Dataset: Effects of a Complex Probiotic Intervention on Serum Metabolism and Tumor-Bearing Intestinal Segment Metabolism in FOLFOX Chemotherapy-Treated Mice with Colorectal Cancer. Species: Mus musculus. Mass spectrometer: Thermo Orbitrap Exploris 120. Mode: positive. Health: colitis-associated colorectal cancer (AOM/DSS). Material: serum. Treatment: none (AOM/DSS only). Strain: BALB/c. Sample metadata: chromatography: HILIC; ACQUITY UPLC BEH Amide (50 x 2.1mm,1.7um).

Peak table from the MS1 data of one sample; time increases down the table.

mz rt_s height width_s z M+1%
175.119 192 2.8e5 9 - -
81.045 192 1.1e5 12 - -
148.097 192 8.8e4 12 - -
190.107 193 1.9e6 3 1 9
143.082 193 1.0e6 6 - -
271.140 193 4.1e5 2 - -
214.144 193 1.0e5 4 - -
540.447 193 6.6e4 10 - -
77.079 194 2.1e6 4 1 8
279.159 194 3.9e5 76 - -
114.031 194 3.5e5 3 - -
152.142 194 2.8e5 2 - -
124.024 194 1.1e5 13 - -
570.458 194 8.0e4 10 1 38
179.024 194 7.8e4 3 - -
482.406 194 6.4e4 10 - -
584.474 194 6.3e4 10 - -
167.244 194 4.5e5 3 - -
83.120 194 3.5e5 4 - -
158.188 194 2.8e5 3 - -
161.198 194 2.5e5 3 - -
123.088 194 1.7e5 3 - -
181.037 194 1.1e5 4 - -
614.484 194 8.3e4 10 - -
526.432 194 8.2e4 10 - -
685.204 194 8.0e4 13 - -
611.185 194 6.8e4 13 1 63
686.202 194 6.4e4 12 1 44
166.086 195 1.3e6 3 1 11
196.097 195 5.4e5 3 - -
146.081 195 3.2e5 3 - -
185.998 195 3.1e5 3 - -
86.129 195 2.1e5 4 - -
283.140 195 1.9e5 2 - -
122.081 195 8.0e4 10 - -
88.022 195 7.3e4 13 - -
338.342 195 6.3e4 13 - -
117.066 196 1.0e6 2 1 7
102.055 196 7.0e4 12 - -
144.927 197 7.9e5 2 - -
820.920 198 3.2e6 2 - -
984.927 198 2.9e6 3 - -
768.439 198 2.7e6 2 - -
727.438 198 2.5e6 2 - -
284.973 198 1.0e6 3 - -
135.003 198 6.3e5 8 - -
554.999 199 1.2e6 7 - -
1125.975 199 1.1e6 4 - -
1084.970 199 1.0e6 4 - -
418.989 199 1.0e6 6 - -
299.009 199 7.9e5 7 - -
1166.974 199 7.3e5 3 - -
187.010 199 7.0e5 8 - -
457.007 199 5.5e5 5 - -
1153.992 199 3.2e6 4 2 83
1113.492 199 3.2e6 4 - -
1072.491 199 3.1e6 5 2 69
1130.533 199 3.0e6 3 - -
96.332 199 2.3e6 5 - -
1125.474 199 1.9e6 5 - -
707.989 199 1.3e6 3 - -
747.001 199 1.2e6 3 - -
584.983 199 1.1e6 3 - -
664.999 199 1.1e6 4 - -
748.990 199 1.0e6 3 - -
95.000 199 8.5e5 3 - -
87.220 200 3.2e6 5 - -
1183.516 200 2.4e6 3 - -
1171.536 200 2.3e6 3 2 166
111.892 200 2.0e6 3 - -
75.558 200 1.9e6 4 - -
72.222 200 1.8e6 4 - -
76.777 200 1.6e6 4 - -
84.669 200 1.4e6 4 - -
81.333 200 1.4e6 4 - -
85.889 200 1.3e6 4 - -
105.443 200 1.3e6 5 - -
582.995 200 1.3e6 5 - -
254.983 200 1.2e6 7 - -
93.781 200 1.2e6 3 - -
543.982 200 1.1e6 5 - -
500.991 200 1.1e6 5 - -
90.445 200 1.1e6 3 - -
666.986 200 8.9e5 3 - -
80.002 200 8.8e5 3 - -
625.986 200 8.7e5 3 - -
228.022 200 8.7e5 3 - -
829.004 200 8.1e5 3 - -
1179.017 200 7.6e5 3 - -
87.332 200 5.4e5 3 - -
72.277 200 5.2e5 3 - -
908.985 201 2.9e6 5 - -
961.968 201 1.5e6 5 - -
82.664 201 7.9e5 4 - -
91.776 201 6.2e5 4 - -
599.986 201 6.2e5 3 - -
78.220 201 6.0e5 4 - -
1002.467 201 3.0e6 5 - -
516.987 201 3.0e6 7 1 23
1124.969 201 2.9e6 5 - -
